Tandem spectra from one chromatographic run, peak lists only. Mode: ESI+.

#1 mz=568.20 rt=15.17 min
[431.84,190]
[455.93,142]
[478.59,161]
[481.64,197]
[540.92,178]
[542.19,378]
[551.09,148]
[559.80,323]
[560.86,417]
[568.08,999]

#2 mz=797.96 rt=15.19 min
[411.02,440]
[472.09,543]
[566.15,663]
[629.93,416]
[657.43,449]
[734.27,459]
[760.45,573]
[780.10,931]
[788.50,999]
[798.06,998]

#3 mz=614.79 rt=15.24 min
[172.86,155]
[251.13,145]
[298.09,251]
[490.15,242]
[518.18,491]
[577.41,206]
[584.31,259]
[586.87,180]
[596.98,186]
[615.08,999]

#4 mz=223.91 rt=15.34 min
[206.89,691]
[223.80,999]

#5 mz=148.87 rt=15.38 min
[105.80,70]
[115.61,106]
[116.55,999]
[117.78,24]
[129.86,64]
[134.49,383]
[148.86,279]

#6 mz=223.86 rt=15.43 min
[206.90,773]
[223.80,999]

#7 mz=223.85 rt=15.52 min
[176.71,20]
[206.89,723]
[223.81,999]

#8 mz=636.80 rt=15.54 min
[220.87,268]
[426.49,290]
[440.79,999]
[495.78,273]
[519.89,251]
[536.30,359]
[573.01,422]
[590.07,329]
[599.52,309]
[617.94,606]

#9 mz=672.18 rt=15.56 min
[210.52,164]
[352.29,226]
[523.54,128]
[558.18,163]
[574.73,382]
[607.48,151]
[643.43,153]
[649.46,140]
[653.82,361]
[672.16,999]

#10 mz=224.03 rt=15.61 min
[176.69,18]
[206.86,538]
[223.80,999]

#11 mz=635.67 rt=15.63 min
[315.51,999]
[391.00,240]
[413.71,177]
[434.52,153]
[474.01,177]
[528.71,196]
[534.14,310]
[615.60,157]
[617.04,138]
[635.75,444]

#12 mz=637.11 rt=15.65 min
[238.57,144]
[266.79,234]
[486.03,200]
[491.94,168]
[499.72,143]
[512.47,404]
[550.98,443]
[582.54,165]
[635.22,178]
[636.82,999]

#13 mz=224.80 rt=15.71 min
[206.91,827]
[207.86,129]
[224.83,999]

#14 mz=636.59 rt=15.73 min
[244.00,211]
[251.81,195]
[386.31,175]
[502.39,217]
[572.85,302]
[605.15,216]
[618.55,585]
[627.33,762]
[629.89,558]
[636.88,999]

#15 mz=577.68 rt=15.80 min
[308.89,368]
[322.45,450]
[323.76,365]
[333.23,351]
[345.18,379]
[402.45,299]
[445.67,644]
[567.96,979]
[570.69,973]
[572.20,999]

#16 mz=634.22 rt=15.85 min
[220.09,999]
[291.62,567]
[350.43,409]
[415.91,510]
[446.36,751]
[483.25,608]
[522.25,746]
[583.76,305]
[590.10,359]
[605.43,441]

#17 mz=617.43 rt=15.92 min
[283.58,827]
[293.49,425]
[326.46,642]
[351.42,999]
[354.99,666]
[428.08,368]
[428.87,346]
[521.58,673]
[549.37,479]
[613.15,409]

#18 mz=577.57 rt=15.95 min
[278.62,439]
[310.85,730]
[374.67,471]
[439.29,999]
[447.09,551]
[454.99,607]
[491.19,459]
[496.69,511]
[571.90,458]
[573.71,541]

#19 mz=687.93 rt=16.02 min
[296.70,340]
[313.70,663]
[356.84,676]
[359.86,301]
[429.65,999]
[430.80,986]
[431.64,464]
[446.45,291]
[549.06,428]
[640.02,277]

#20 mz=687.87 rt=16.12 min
[278.74,245]
[333.47,170]
[356.74,196]
[428.91,322]
[430.06,999]
[431.37,990]
[487.52,533]
[620.35,354]
[682.65,172]
[687.85,454]

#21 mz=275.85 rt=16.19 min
[106.78,70]
[124.68,48]
[133.91,102]
[173.88,29]
[177.97,52]
[199.83,29]
[229.87,53]
[239.90,143]
[257.81,999]

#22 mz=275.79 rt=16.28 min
[106.80,84]
[124.72,44]
[133.90,103]
[162.00,26]
[177.91,47]
[199.88,28]
[211.88,23]
[229.86,53]
[239.88,165]
[257.81,999]

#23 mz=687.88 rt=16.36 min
[356.89,223]
[429.87,365]
[430.84,999]
[431.90,550]
[445.47,404]
[496.37,379]
[595.89,231]
[614.90,241]
[640.62,242]
[688.12,258]

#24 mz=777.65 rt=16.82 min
[474.59,244]
[534.69,398]
[561.96,344]
[630.16,530]
[672.73,312]
[679.10,276]
[729.85,619]
[731.13,999]
[766.19,386]
[771.53,834]

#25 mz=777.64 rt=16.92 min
[353.35,56]
[382.10,199]
[391.39,84]
[462.63,79]
[479.92,109]
[483.66,92]
[492.95,231]
[593.91,69]
[730.90,999]
[762.49,100]

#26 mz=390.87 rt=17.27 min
[112.60,27]
[120.79,23]
[148.86,999]
[162.83,48]
[165.93,26]
[166.67,410]
[180.64,24]
[259.56,40]
[260.40,167]
[278.65,713]

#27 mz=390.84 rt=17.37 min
[112.45,35]
[148.86,999]
[162.85,29]
[166.67,465]
[180.52,30]
[259.10,28]
[260.38,161]
[277.87,36]
[278.62,686]

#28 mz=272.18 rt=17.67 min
[271.16,175]
[272.11,999]

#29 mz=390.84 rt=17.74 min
[112.54,34]
[148.88,999]
[162.77,26]
[166.00,35]
[166.66,509]
[180.66,45]
[260.21,160]
[278.10,75]
[278.71,706]

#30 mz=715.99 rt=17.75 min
[325.92,233]
[390.74,307]
[413.05,560]
[520.00,198]
[531.01,292]
[558.01,210]
[634.52,202]
[670.17,346]
[684.10,211]
[716.14,999]

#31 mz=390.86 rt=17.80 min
[112.63,50]
[148.87,999]
[162.81,43]
[166.64,560]
[260.41,203]
[278.60,794]

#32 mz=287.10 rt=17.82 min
[285.16,33]
[287.00,999]

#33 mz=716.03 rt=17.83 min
[325.95,338]
[412.91,999]
[501.23,83]
[519.10,98]
[535.81,203]
[547.69,369]
[563.98,203]
[596.09,92]
[680.31,72]
[700.45,86]

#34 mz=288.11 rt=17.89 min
[287.11,128]
[288.03,999]

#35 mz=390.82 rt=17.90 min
[112.61,25]
[120.71,21]
[148.88,999]
[162.80,37]
[166.65,587]
[180.56,35]
[260.33,284]
[277.78,25]
[278.66,747]

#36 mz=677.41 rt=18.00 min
[343.80,190]
[409.48,270]
[439.99,281]
[470.84,999]
[512.78,127]
[530.72,442]
[531.38,224]
[553.95,107]
[572.48,120]
[677.10,904]

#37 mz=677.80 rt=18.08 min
[239.11,677]
[388.61,700]
[503.31,515]
[531.49,553]
[606.64,249]
[613.31,420]
[637.52,462]
[658.82,604]
[668.99,555]
[678.16,999]

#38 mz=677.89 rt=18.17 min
[445.18,195]
[451.37,163]
[530.88,567]
[560.45,475]
[568.65,966]
[605.06,333]
[612.45,138]
[633.37,260]
[654.16,476]
[678.05,999]

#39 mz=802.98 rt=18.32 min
[515.84,353]
[606.64,999]
[614.45,139]
[631.42,119]
[656.51,543]
[674.37,176]
[763.79,217]
[770.40,337]
[786.56,621]
[802.74,466]

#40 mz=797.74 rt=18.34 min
[438.38,283]
[571.89,382]
[612.58,642]
[671.52,469]
[680.23,670]
[683.58,350]
[716.91,790]
[750.84,999]
[762.06,222]
[782.46,493]

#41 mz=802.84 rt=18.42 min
[526.65,638]
[636.38,511]
[639.31,542]
[656.05,999]
[677.13,338]
[687.30,514]
[743.04,247]
[748.33,226]
[765.79,261]
[802.72,653]

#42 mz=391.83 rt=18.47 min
[112.59,61]
[148.87,999]
[165.96,32]
[166.68,369]
[180.53,26]
[259.40,64]
[260.39,283]
[277.82,41]
[278.68,944]
[279.79,43]

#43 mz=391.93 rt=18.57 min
[112.51,70]
[148.87,999]
[149.76,35]
[166.68,548]
[180.50,39]
[258.78,26]
[259.88,225]
[260.57,208]
[278.62,986]
[279.62,53]

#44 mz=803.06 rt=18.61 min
[411.30,440]
[474.53,378]
[476.65,119]
[506.08,251]
[607.03,999]
[656.79,201]
[667.29,286]
[691.02,402]
[797.48,261]
[803.28,800]

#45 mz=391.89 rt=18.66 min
[112.66,36]
[148.86,844]
[149.68,25]
[163.03,24]
[166.70,434]
[180.68,38]
[259.69,72]
[260.44,273]
[277.68,27]
[278.64,999]

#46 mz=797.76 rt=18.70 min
[313.38,293]
[647.17,465]
[650.89,342]
[707.30,229]
[726.17,226]
[761.80,129]
[765.29,561]
[775.17,999]
[787.32,398]
[798.05,438]

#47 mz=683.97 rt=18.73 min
[284.66,31]
[340.87,20]
[354.78,122]
[358.36,362]
[372.44,84]
[385.86,22]
[428.73,999]
[444.67,26]
[460.30,58]

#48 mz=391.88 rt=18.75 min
[112.36,31]
[148.87,999]
[149.73,21]
[166.63,467]
[180.62,44]
[258.89,21]
[259.77,132]
[260.49,256]
[277.79,57]
[278.62,875]

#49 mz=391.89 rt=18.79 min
[112.50,56]
[148.88,959]
[149.89,21]
[166.66,448]
[180.62,37]
[259.68,64]
[260.43,283]
[278.58,999]

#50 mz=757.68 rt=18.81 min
[266.62,75]
[282.47,119]
[297.13,121]
[298.44,999]
[312.45,216]
[358.33,263]
[414.93,106]
[428.71,315]
[502.59,419]
[644.69,145]

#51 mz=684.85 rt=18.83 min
[354.79,145]
[355.95,26]
[358.43,235]
[359.46,43]
[372.46,52]
[386.44,26]
[428.74,999]
[429.79,208]
[460.36,60]
[685.05,34]

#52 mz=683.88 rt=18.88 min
[284.62,37]
[298.57,41]
[354.79,103]
[356.55,25]
[358.40,483]
[372.57,103]
[386.53,35]
[428.72,999]
[444.76,24]
[460.49,49]

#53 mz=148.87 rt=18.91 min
[115.75,78]
[116.55,999]
[117.57,28]
[129.61,50]
[130.82,39]
[133.76,30]
[134.45,349]
[147.29,92]
[148.82,260]

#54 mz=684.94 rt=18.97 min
[298.57,35]
[354.80,123]
[355.85,39]
[358.51,311]
[359.49,59]
[372.53,72]
[428.73,999]
[429.71,268]
[444.73,33]
[460.37,63]

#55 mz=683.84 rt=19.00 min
[284.61,49]
[298.55,34]
[354.79,135]
[358.41,494]
[371.90,22]
[372.55,90]
[428.71,999]
[460.27,78]

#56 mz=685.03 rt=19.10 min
[354.74,94]
[355.82,38]
[357.98,77]
[358.61,209]
[359.56,82]
[372.66,56]
[428.78,999]
[429.74,350]
[444.76,41]
[460.28,49]

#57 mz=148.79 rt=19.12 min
[84.95,23]
[115.68,53]
[116.51,999]
[130.64,35]
[132.74,27]
[134.44,336]
[148.82,349]

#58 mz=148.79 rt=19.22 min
[90.54,32]
[102.28,74]
[104.64,75]
[113.99,39]
[115.96,94]
[116.60,999]
[129.55,86]
[134.47,394]
[148.85,859]

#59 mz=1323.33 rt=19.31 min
[412.09,94]
[413.16,94]
[526.91,105]
[534.86,152]
[544.23,149]
[558.55,362]
[672.95,999]
[690.70,91]
[1031.20,550]
[1177.05,702]

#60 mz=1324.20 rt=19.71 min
[527.08,70]
[543.16,65]
[673.04,999]
[700.77,43]
[819.07,152]
[965.14,270]
[1031.08,911]
[1153.06,52]
[1177.26,988]
[1297.30,45]

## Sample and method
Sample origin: Pseudomonas aeruginosa
MS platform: LCQ Advantage
Study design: Pseudomonas aeruginosa PA14 was grown with or without the bile acid taurolithocholic acid (TLCA) to see how it alters specialized metabolism. Extracts were separated into fractions A-G and analysed by tandem MS, with media-only and media plus TLCA controls.
Preparation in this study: Culture extracts fractionated into seven fractions (A-G), each run in triplicate; LC-MS/MS on an LCQ Advantage ion trap.
Sample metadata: strain: PA14; treatment: taurolithocholic acid (TLCA)
Title: Biofilm inhibitor taurolithocholic acid alters colony morphology, specialized metabolism, and virulence of Pseudomonas aeruginosa
